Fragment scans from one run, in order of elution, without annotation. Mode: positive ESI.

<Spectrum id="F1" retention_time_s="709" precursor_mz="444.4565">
<mzs>235.134 442.433 444.457</mzs>
<intensities>5 4 100</intensities>
</Spectrum>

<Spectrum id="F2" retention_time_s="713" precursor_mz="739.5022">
<mzs>179.000 197.011 213.006 249.081 265.079 267.091 268.095 281.107 282.107 307.212 351.179 409.168 433.299 434.300 435.301 509.301 737.494 737.616</mzs>
<intensities>6 7 6 7 6 8 7 11 7 14 6 6 100 43 14 6 8 9</intensities>
</Spectrum>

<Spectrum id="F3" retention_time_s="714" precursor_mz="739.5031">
<mzs>129.109 197.008 213.006 229.001 249.080 267.089 268.093 281.105 282.103 283.086 307.211 409.174 433.298 434.301 435.298 436.302 579.369 737.506</mzs>
<intensities>4 4 5 7 5 13 5 5 5 7 8 6 100 53 11 4 4 5</intensities>
</Spectrum>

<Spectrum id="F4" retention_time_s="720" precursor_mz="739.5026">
<mzs>179.000 194.997 197.012 213.006 223.117 229.002 249.079 267.090 281.104 282.111 283.086 307.213 351.191 433.299 434.301 435.300 495.282 579.378</mzs>
<intensities>7 5 5 3 3 9 4 9 9 3 4 8 3 100 44 15 3 6</intensities>
</Spectrum>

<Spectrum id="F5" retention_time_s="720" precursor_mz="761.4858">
<mzs>101.068 102.128 158.963 226.955 393.296 761.486</mzs>
<intensities>5 12 7 6 8 100</intensities>
</Spectrum>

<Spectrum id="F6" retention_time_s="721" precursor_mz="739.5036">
<mzs>179.001 194.994 197.011 210.991 213.006 229.001 249.081 263.096 267.089 281.107 283.085 297.102 307.212 325.080 351.187 433.300 434.302 435.300</mzs>
<intensities>8 6 6 7 9 10 7 7 10 15 5 5 12 5 5 100 47 22</intensities>
</Spectrum>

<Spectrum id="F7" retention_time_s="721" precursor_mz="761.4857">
<mzs>101.071 102.126 226.952 393.297 761.482</mzs>
<intensities>13 11 5 8 100</intensities>
</Spectrum>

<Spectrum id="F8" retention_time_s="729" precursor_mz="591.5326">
<mzs>107.965 588.554 589.423 591.533</mzs>
<intensities>8 7 21 100</intensities>
</Spectrum>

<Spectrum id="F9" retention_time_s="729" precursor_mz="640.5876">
<mzs>90.977 207.098 255.230 283.262 284.266 311.294 393.296 559.518 581.297 637.540 638.620 640.591</mzs>
<intensities>5 7 19 100 11 27 6 6 7 6 6 26</intensities>
</Spectrum>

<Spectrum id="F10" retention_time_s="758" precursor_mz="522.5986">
<mzs>132.990 181.082 205.121 216.923 235.129 270.319 278.135 298.342 371.164 519.369 520.512 522.598</mzs>
<intensities>4 3 2 2 3 4 2 3 2 3 2 100</intensities>
</Spectrum>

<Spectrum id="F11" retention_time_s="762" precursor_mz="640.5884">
<mzs>90.977 107.967 158.964 175.953 237.108 255.231 283.263 284.268 285.270 311.292 393.291 637.532 638.609 640.588</mzs>
<intensities>10 10 9 7 5 12 100 14 5 27 5 6 5 22</intensities>
</Spectrum>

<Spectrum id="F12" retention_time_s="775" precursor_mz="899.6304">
<mzs>115.111 158.967 173.152 214.154 226.950 231.194 272.198 899.631</mzs>
<intensities>12 8 17 12 10 10 8 100</intensities>
</Spectrum>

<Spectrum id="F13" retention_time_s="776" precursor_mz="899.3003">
<mzs>173.154 214.155 226.951 899.295</mzs>
<intensities>7 4 14 100</intensities>
</Spectrum>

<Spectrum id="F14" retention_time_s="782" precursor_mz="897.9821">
<mzs>115.111 173.153 185.135 214.156 216.922 226.949 231.200 243.943 429.286</mzs>
<intensities>58 97 66 68 55 52 100 39 36</intensities>
</Spectrum>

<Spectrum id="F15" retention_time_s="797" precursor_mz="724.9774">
<mzs>560.996 582.020 602.021 637.946 639.948 661.969 663.945 681.951 683.954 684.956 685.942 701.963 702.964 703.959 704.960 711.958 713.956 724.978</mzs>
<intensities>3 10 8 3 2 4 5 10 20 3 6 100 15 52 7 20 8 4</intensities>
</Spectrum>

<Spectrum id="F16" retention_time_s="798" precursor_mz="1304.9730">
<mzs>681.950 683.949 684.955 685.947 701.960 702.965 703.960 704.966 711.958 713.956 1304.975</mzs>
<intensities>3 22 3 9 100 12 46 7 15 8 17</intensities>
</Spectrum>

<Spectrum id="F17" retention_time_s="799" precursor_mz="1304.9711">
<mzs>683.953 684.958 685.954 686.947 701.962 702.965 703.959 704.961 711.956 713.955 1304.973</mzs>
<intensities>22 4 10 2 100 14 47 7 19 9 21</intensities>
</Spectrum>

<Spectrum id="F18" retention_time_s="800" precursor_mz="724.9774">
<mzs>582.016 602.020 637.954 661.960 663.956 681.954 682.961 683.955 684.951 685.955 701.961 702.961 703.959 704.963 705.954 711.952 713.946 724.976</mzs>
<intensities>15 6 4 3 7 11 4 23 5 8 100 14 50 5 3 21 14 8</intensities>
</Spectrum>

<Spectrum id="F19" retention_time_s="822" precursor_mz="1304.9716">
<mzs>683.950 684.959 685.949 701.962 702.964 703.959 704.960 711.958 713.954 1304.972</mzs>
<intensities>20 2 8 100 12 42 7 19 8 18</intensities>
</Spectrum>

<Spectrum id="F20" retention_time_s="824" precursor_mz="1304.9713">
<mzs>683.951 684.953 685.951 701.960 702.963 703.959 704.962 711.957 712.955 713.957 1304.969</mzs>
<intensities>22 2 9 100 11 45 6 16 3 8 18</intensities>
</Spectrum>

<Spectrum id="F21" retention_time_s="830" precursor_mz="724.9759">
<mzs>582.018 602.027 681.943 683.949 685.949 701.959 702.961 703.958 704.948 711.954 712.960 713.953 724.978</mzs>
<intensities>6 14 8 19 8 100 17 42 11 20 5 8 7</intensities>
</Spectrum>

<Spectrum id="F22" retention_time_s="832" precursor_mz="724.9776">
<mzs>582.020 602.029 622.034 639.962 663.940 681.955 683.952 684.949 685.938 701.961 702.971 703.959 704.958 711.956 713.939 724.978</mzs>
<intensities>8 9 5 3 6 5 26 4 8 100 18 34 6 22 5 6</intensities>
</Spectrum>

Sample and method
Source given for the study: food metagenome
MS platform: maXis
Preparation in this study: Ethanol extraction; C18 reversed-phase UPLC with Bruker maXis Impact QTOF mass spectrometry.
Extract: ethanol
Material: food
Method: C18 RP-UPLC, Bruker maXis Impact QTOF
Project: ONR - Human Diet - QTOF
Keywords: food
Accession: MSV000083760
